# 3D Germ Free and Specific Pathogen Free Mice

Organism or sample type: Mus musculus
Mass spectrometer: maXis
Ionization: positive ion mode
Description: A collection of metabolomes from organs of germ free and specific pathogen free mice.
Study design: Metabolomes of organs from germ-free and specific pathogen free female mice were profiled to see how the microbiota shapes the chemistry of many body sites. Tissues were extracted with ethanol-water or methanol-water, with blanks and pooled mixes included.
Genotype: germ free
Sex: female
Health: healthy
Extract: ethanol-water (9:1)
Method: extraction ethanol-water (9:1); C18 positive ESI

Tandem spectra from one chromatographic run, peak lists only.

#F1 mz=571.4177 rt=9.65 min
88.046,15.0
171.137,10.8
201.143,9.1
253.060,8.8
253.876,10.1
265.980,8.3
272.874,8.4
285.031,8.8
285.320,9.8
312.326,14.0
324.800,8.8
414.719,8.8
422.774,10.6
499.758,14.5
527.412,9.4
527.448,8.3
545.960,10.8
571.417,100.0

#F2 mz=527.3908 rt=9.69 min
135.973,10.5
185.097,8.9
190.897,8.0
234.229,8.9
241.034,8.0
322.968,8.9
329.243,8.5
349.160,7.6
351.203,7.8
357.170,12.1
373.038,8.3
383.324,8.0
387.289,8.2
451.678,7.8
488.034,10.5
498.661,8.9
525.295,8.5
527.391,100.0

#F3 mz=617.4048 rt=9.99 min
90.980,13.6
101.101,13.2
157.123,28.5
167.030,12.4
184.890,14.1
189.127,15.3
227.131,13.9
254.142,13.6
289.107,14.1
300.799,12.2
327.265,16.3
342.164,12.9
351.247,13.2
537.332,12.7
592.006,17.5
614.451,12.4
615.577,28.0
617.401,100.0

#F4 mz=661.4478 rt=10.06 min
133.079,22.4
205.192,22.4
206.139,26.1
258.159,23.0
284.824,17.2
423.076,18.7
446.904,17.5
460.944,19.9
487.757,18.1
516.327,28.8
551.362,20.3
607.386,41.1
607.457,21.8
658.465,17.8
659.410,19.6
659.453,32.8
659.545,21.5
661.450,100.0

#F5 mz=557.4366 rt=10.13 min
80.949,8.1
109.065,8.8
140.064,21.7
157.026,9.4
170.797,8.9
184.889,10.1
194.019,9.3
203.116,10.2
217.083,10.1
219.088,7.7
220.872,8.6
242.280,10.5
264.071,7.7
372.931,8.8
415.275,8.1
537.361,8.6
553.829,11.5
557.440,100.0

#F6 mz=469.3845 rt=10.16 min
184.894,9.1
185.888,11.2
235.106,10.6
261.107,10.8
262.130,7.5
263.887,7.7
269.209,8.7
314.987,10.4
331.154,9.8
346.717,8.1
371.067,8.9
425.258,7.9
430.332,8.9
431.384,9.1
440.236,11.8
467.329,8.1
467.394,11.4
469.386,100.0

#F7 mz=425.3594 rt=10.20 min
89.060,7.8
103.047,5.1
161.005,8.1
201.161,6.2
227.071,4.1
244.843,4.9
268.267,5.7
271.317,7.5
292.113,6.2
323.265,4.6
324.324,8.8
324.750,4.4
369.091,4.1
377.304,4.7
422.435,10.7
423.198,7.5
423.330,6.6
425.359,100.0

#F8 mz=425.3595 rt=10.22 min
81.074,9.5
82.950,4.5
84.047,6.7
162.907,6.8
184.886,4.9
186.012,7.2
187.038,6.2
189.162,4.2
195.117,6.3
233.080,6.0
239.149,7.8
242.859,6.0
309.147,4.8
324.323,4.4
385.179,4.8
402.349,5.1
423.203,4.1
425.358,100.0

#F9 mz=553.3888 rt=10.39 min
87.042,10.8
158.964,9.0
242.853,9.7
245.035,11.6
284.287,10.5
315.009,9.5
383.002,10.8
440.991,10.8
505.384,10.2
513.283,11.1
546.425,9.3
550.224,10.7
550.630,10.0
551.054,9.3
551.358,13.6
551.627,17.9
551.707,25.4
553.390,100.0

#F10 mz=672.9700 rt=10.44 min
107.971,60.0
157.121,96.2
177.118,62.8
203.131,63.8
215.163,68.6
216.173,59.0
231.158,56.2
264.194,64.7
273.170,80.0
278.190,58.1
387.270,66.7
487.490,65.7
653.465,74.3
669.416,58.1
669.457,100.0
669.930,62.8
670.496,98.1
670.943,90.5

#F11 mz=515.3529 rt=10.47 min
170.963,13.4
181.955,13.4
182.086,12.7
190.911,11.3
199.018,14.5
242.843,11.5
253.041,12.2
280.872,12.0
284.817,11.3
290.823,12.2
307.110,19.2
345.157,10.9
426.793,11.5
450.982,13.6
469.311,11.5
498.733,10.9
513.412,19.7
515.354,100.0

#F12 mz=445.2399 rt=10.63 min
87.042,15.0
128.143,11.8
135.004,10.5
140.043,10.9
184.895,17.2
207.085,13.8
209.152,9.8
239.150,15.6
257.149,12.5
341.186,18.3
342.202,14.7
373.246,11.4
399.237,19.0
400.233,16.7
443.185,9.6
443.277,10.5
443.336,21.2
445.240,100.0

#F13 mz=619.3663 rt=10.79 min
90.978,14.8
158.988,12.3
161.060,13.2
253.177,11.6
290.963,13.2
339.985,11.8
354.235,11.6
399.997,11.8
454.260,12.8
454.985,13.0
470.748,14.8
501.383,11.6
559.514,18.0
573.524,12.1
617.406,22.5
617.455,16.2
617.519,12.8
619.368,100.0

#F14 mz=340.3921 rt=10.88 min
115.965,8.9
159.028,8.7
170.052,9.9
196.207,13.5
241.087,7.2
296.285,12.3
338.874,5.2
340.396,100.0

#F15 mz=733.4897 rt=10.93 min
99.083,13.2
157.126,13.2
166.130,15.7
184.073,100.0
185.083,22.2
186.086,13.4
186.124,18.0
203.134,15.2
226.947,16.2
233.175,13.4
283.102,13.6
333.016,13.2
521.041,13.6
546.988,15.7
547.035,13.4
563.414,14.3
694.933,13.2
733.499,37.4

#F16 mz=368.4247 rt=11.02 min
97.096,5.6
113.129,7.4
223.907,6.9
251.875,3.7
298.992,5.6
324.327,19.4
325.334,10.7
328.302,4.1
329.756,2.6
330.113,3.9
330.753,3.9
349.313,3.0
352.210,5.1
355.373,7.3
366.304,4.5
368.425,100.0

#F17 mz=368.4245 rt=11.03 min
109.102,6.9
111.121,7.6
125.112,5.8
133.084,6.6
140.969,6.3
164.930,5.5
183.185,6.3
186.143,6.3
222.903,5.7
233.163,8.2
235.058,6.2
250.955,8.6
271.815,6.0
324.323,34.4
349.340,8.2
362.976,6.9
366.404,5.3
368.423,100.0

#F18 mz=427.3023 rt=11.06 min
90.977,13.6
132.993,10.1
162.996,9.5
172.939,7.3
182.199,12.1
184.896,10.5
226.951,7.4
226.976,9.2
242.290,8.9
260.068,8.1
286.978,7.1
297.958,9.9
367.331,8.0
368.003,6.5
369.125,7.6
379.222,6.7
425.361,6.7
427.301,100.0

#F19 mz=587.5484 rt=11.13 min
87.045,5.4
104.024,5.3
134.019,4.2
148.979,4.6
162.099,5.5
175.029,5.2
184.888,5.4
184.973,4.8
188.928,4.7
216.945,5.1
218.917,4.1
233.176,6.0
251.131,4.3
339.248,4.9
351.218,4.6
408.758,4.4
531.309,4.2
587.548,100.0

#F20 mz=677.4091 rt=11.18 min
134.022,13.5
219.056,13.2
257.905,12.7
259.130,12.5
278.967,15.0
280.007,13.2
336.920,14.2
351.036,13.0
373.223,15.9
433.009,14.5
500.395,12.5
605.417,15.0
608.385,12.7
614.012,16.9
617.450,16.2
675.065,14.7
675.439,13.0
677.405,100.0

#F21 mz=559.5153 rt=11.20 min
87.047,9.2
136.094,12.9
158.962,11.5
160.033,10.4
184.886,11.3
216.919,10.8
226.114,9.7
256.732,9.9
269.252,10.6
286.080,11.0
352.800,9.9
380.951,10.3
393.223,9.9
445.335,9.9
458.268,9.0
515.313,17.9
529.140,11.0
559.515,100.0

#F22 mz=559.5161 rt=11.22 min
90.976,8.6
158.973,10.1
184.888,13.7
226.123,9.9
226.949,12.7
252.883,10.9
284.961,9.8
286.187,10.6
357.193,10.4
387.203,9.6
454.370,8.6
457.245,10.1
464.442,10.6
473.291,8.9
501.364,9.9
515.320,10.1
544.049,11.1
559.516,100.0

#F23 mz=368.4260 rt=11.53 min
95.081,10.5
96.082,9.5
118.971,7.5
124.120,6.7
134.022,8.4
134.976,8.4
143.023,8.7
148.924,8.4
184.189,10.5
185.885,9.2
265.051,7.5
267.275,7.0
293.099,7.7
324.323,39.6
325.337,12.2
326.326,9.2
327.406,7.2
368.424,100.0

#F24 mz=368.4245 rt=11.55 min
104.995,6.9
142.942,3.0
176.077,6.8
183.185,4.6
185.173,5.1
215.189,3.8
222.099,4.6
226.922,5.4
229.089,4.0
284.907,5.3
286.948,3.3
296.882,3.9
324.326,39.0
325.330,3.0
350.064,3.2
350.317,3.2
354.190,4.8
368.425,100.0

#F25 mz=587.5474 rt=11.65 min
131.940,10.3
158.963,20.9
184.886,9.4
200.915,9.8
210.898,9.3
216.926,17.8
224.062,10.5
242.277,10.3
254.980,11.6
259.955,13.1
261.155,10.9
284.904,10.0
344.788,9.4
357.831,9.6
365.000,9.3
478.021,11.6
499.190,10.0
587.548,100.0

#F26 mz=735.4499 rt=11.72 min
65.999,12.8
86.095,16.8
87.044,15.1
90.976,14.1
158.966,19.0
184.072,100.0
184.109,14.1
185.078,18.1
186.127,12.4
216.917,20.9
226.949,12.6
251.160,12.6
275.931,14.7
314.981,13.0
554.354,12.4
609.916,13.2
710.521,13.9
735.451,43.9

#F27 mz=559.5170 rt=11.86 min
90.974,23.2
120.984,13.2
184.892,10.2
226.951,9.2
230.982,10.0
235.002,10.0
244.292,12.4
249.138,12.4
271.111,11.0
275.696,9.6
316.828,12.6
323.186,12.0
355.148,11.4
515.325,17.3
520.990,11.2
538.333,12.2
557.424,9.6
559.515,100.0

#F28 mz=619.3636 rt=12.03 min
162.047,13.1
170.968,11.6
176.063,11.6
184.885,21.2
197.090,11.7
203.130,11.0
222.976,11.0
242.914,11.4
277.053,12.3
370.224,10.8
390.129,11.2
451.141,10.8
536.345,12.5
573.373,20.6
575.374,14.6
616.587,17.0
617.545,10.8
619.366,100.0

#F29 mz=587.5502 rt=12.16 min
80.948,17.8
158.963,15.9
176.962,14.9
203.131,14.6
216.919,17.6
221.060,17.8
247.091,17.6
262.028,15.9
269.961,15.1
359.210,17.6
389.932,16.2
404.890,15.4
421.230,17.6
434.028,19.5
443.471,15.7
565.394,18.1
585.473,15.1
587.549,100.0

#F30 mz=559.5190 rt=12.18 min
65.015,17.0
90.978,13.8
132.983,12.9
135.001,12.9
158.966,29.1
226.956,25.0
235.097,13.1
242.844,12.9
273.124,13.1
352.800,12.1
371.167,16.7
382.201,15.8
478.313,14.3
544.977,13.6
552.904,16.3
557.409,13.1
557.482,12.6
559.516,100.0

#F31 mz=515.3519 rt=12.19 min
82.946,16.3
120.005,14.6
132.983,10.9
140.064,11.1
158.025,13.9
158.967,10.9
162.993,12.6
184.892,11.3
190.055,14.4
193.137,14.4
198.018,16.1
245.827,11.5
256.273,13.5
256.964,11.5
259.123,12.4
320.861,12.0
343.848,13.7
515.355,100.0

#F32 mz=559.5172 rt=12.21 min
45.903,9.4
184.893,11.1
187.036,10.4
190.966,10.3
216.927,18.3
217.945,8.9
218.929,9.9
242.865,10.8
258.956,8.9
282.286,9.9
284.813,11.4
284.901,10.6
357.185,9.6
371.251,9.6
410.999,10.8
503.302,9.7
515.330,19.0
559.516,100.0

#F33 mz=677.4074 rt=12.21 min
118.975,18.4
158.985,17.6
176.070,16.2
203.062,17.3
212.947,14.8
216.920,20.1
226.949,23.7
235.097,18.4
260.892,19.0
298.981,15.9
402.955,17.3
438.215,19.8
443.168,15.6
474.923,15.6
518.330,14.8
631.418,21.5
675.462,26.5
677.405,100.0

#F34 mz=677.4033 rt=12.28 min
80.946,16.7
98.919,19.9
216.923,17.0
216.968,16.5
218.919,19.9
226.955,17.0
240.969,15.2
243.053,17.3
312.293,15.2
351.209,15.2
395.325,17.0
405.776,16.0
429.123,21.5
654.479,16.7
661.484,15.4
675.438,40.1
675.484,15.7
677.408,100.0

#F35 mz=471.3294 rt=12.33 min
114.059,13.8
119.081,13.3
134.022,13.3
135.006,25.4
137.100,14.3
162.061,10.6
170.958,15.6
175.044,17.3
184.901,12.6
237.989,11.6
262.948,18.0
340.347,13.8
343.137,12.8
362.377,10.1
425.349,12.3
428.318,10.1
469.381,12.8
471.331,100.0

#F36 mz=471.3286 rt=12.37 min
90.976,18.4
118.979,11.3
135.006,11.7
162.051,11.5
198.993,10.7
209.018,11.7
216.961,11.3
220.052,15.6
281.183,15.2
317.133,11.1
317.307,13.0
332.864,12.2
333.002,13.7
336.042,12.2
343.221,18.2
353.159,11.7
469.376,11.5
471.325,100.0

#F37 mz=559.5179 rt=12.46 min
149.023,6.6
157.124,6.5
158.963,9.8
177.057,8.2
178.143,6.6
200.950,6.5
216.922,8.2
226.952,9.5
267.022,7.8
268.991,6.9
320.974,7.1
330.839,7.3
342.960,7.3
465.307,7.3
494.180,6.9
557.360,6.6
557.429,7.3
559.515,100.0

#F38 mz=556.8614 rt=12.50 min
87.044,48.6
90.978,55.0
134.019,38.6
158.961,48.6
216.922,71.4
226.954,100.0
227.248,50.0
283.259,39.3
298.968,40.0
318.930,40.0
374.999,54.3
385.176,40.7
430.919,38.6
480.367,40.0
489.043,39.3
515.005,39.3
553.334,50.0
554.554,39.3

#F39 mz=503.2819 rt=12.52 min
82.946,9.9
106.924,11.4
144.104,12.9
145.104,9.9
176.068,13.4
186.892,10.4
196.868,9.7
198.956,10.7
202.898,11.3
263.009,9.3
263.080,10.4
300.951,10.7
301.220,9.3
399.235,13.0
457.283,38.4
458.302,9.5
501.369,12.1
503.286,100.0

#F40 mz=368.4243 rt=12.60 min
95.086,5.6
107.967,4.6
141.985,3.7
176.070,5.4
177.088,5.7
183.193,4.8
184.886,3.5
185.194,5.7
291.851,4.5
306.131,3.5
324.325,6.5
325.331,5.5
326.184,4.3
327.355,2.8
328.237,5.7
350.328,2.8
366.391,2.4
368.425,100.0

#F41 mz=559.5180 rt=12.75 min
90.980,12.0
184.889,13.3
216.927,16.7
226.953,29.2
230.979,13.3
254.983,12.6
256.818,15.9
284.821,13.3
300.807,13.8
311.295,14.6
355.231,13.8
430.824,16.9
484.253,14.9
488.281,16.1
513.374,12.0
515.340,23.3
531.850,14.1
559.515,100.0

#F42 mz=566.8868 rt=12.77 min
135.004,14.6
157.126,12.4
158.964,31.2
161.058,15.3
226.951,100.0
227.949,14.2
240.983,12.8
270.979,23.1
281.297,17.1
282.278,13.0
283.276,12.6
294.952,13.3
299.318,27.9
300.304,12.4
347.211,13.7
362.923,20.9
430.913,12.8
499.373,13.0

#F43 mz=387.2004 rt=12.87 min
184.900,8.8
232.205,9.4
237.141,9.4
251.006,8.8
261.027,6.6
283.154,12.9
324.328,30.6
325.245,7.9
325.338,8.1
339.256,8.3
339.959,7.2
341.199,33.0
342.191,7.9
385.145,7.2
385.219,9.6
385.263,16.6
385.352,9.8
387.198,100.0

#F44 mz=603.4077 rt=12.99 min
171.099,8.0
307.128,13.8
373.196,11.5
393.330,12.8
394.352,8.5
412.800,14.0
421.231,8.3
423.290,13.0
537.301,11.0
537.395,100.0
537.499,14.0
538.395,19.8
539.408,7.8
558.485,8.3
601.424,12.0
601.472,9.0
601.516,7.8
603.409,50.6

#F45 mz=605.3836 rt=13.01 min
87.045,11.0
143.011,12.1
320.206,11.0
352.150,14.3
356.870,11.0
387.258,10.3
466.324,12.5
493.217,10.5
532.950,11.4
534.664,9.2
537.394,100.0
538.393,39.4
539.431,11.4
553.175,10.5
591.378,12.5
601.296,12.1
603.404,50.1
605.386,10.3

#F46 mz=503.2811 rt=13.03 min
122.072,10.8
143.073,11.4
169.082,8.7
200.969,8.5
372.168,11.8
399.240,17.0
403.228,12.4
415.223,6.8
457.280,25.1
457.352,12.8
458.285,12.8
459.295,7.2
462.470,6.4
501.351,9.9
501.388,10.4
501.432,9.1
501.469,11.4
503.283,100.0

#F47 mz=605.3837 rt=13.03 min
188.098,17.2
211.095,10.9
215.163,10.7
279.947,8.5
334.116,11.6
353.158,8.2
365.746,8.9
369.206,9.1
475.288,9.8
477.952,10.2
537.394,100.0
538.392,43.4
538.434,9.4
539.394,24.7
541.248,8.2
561.401,9.1
603.407,46.3
603.476,10.0

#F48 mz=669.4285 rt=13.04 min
145.087,16.0
177.126,19.2
200.127,26.0
206.142,20.5
254.292,13.5
416.155,14.4
467.356,14.1
483.199,15.7
499.982,13.1
502.991,17.3
537.393,100.0
567.413,15.7
572.315,17.3
665.687,13.8
666.765,19.2
667.456,19.2
667.771,18.3
669.435,26.6

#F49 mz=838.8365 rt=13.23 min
184.077,20.8
209.009,8.1
211.008,7.8
226.950,100.0
267.278,10.4
294.935,11.7
362.926,67.0
430.912,52.4
431.919,13.7
472.884,8.3
498.899,15.6
539.361,8.1
566.890,20.1
634.871,11.2
652.519,8.1
653.550,12.5
655.568,12.5
778.603,14.6

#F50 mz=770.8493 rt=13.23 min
90.977,13.8
158.964,31.3
172.965,8.2
184.074,14.5
195.006,12.3
200.954,11.6
226.952,100.0
228.959,8.9
254.957,12.2
283.235,7.8
294.940,15.1
344.920,8.5
362.926,29.6
363.925,8.0
430.915,26.9
498.674,9.3
562.884,8.5
713.335,10.2

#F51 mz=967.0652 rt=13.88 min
167.058,15.0
205.008,12.8
226.880,15.5
351.938,13.5
454.717,15.0
548.602,13.0
702.641,13.3
747.399,14.3
773.137,14.8
780.661,13.3
787.256,14.3
802.292,13.8
920.191,13.3
922.006,100.0
922.105,13.5
923.003,22.1
926.534,14.5
942.967,16.3
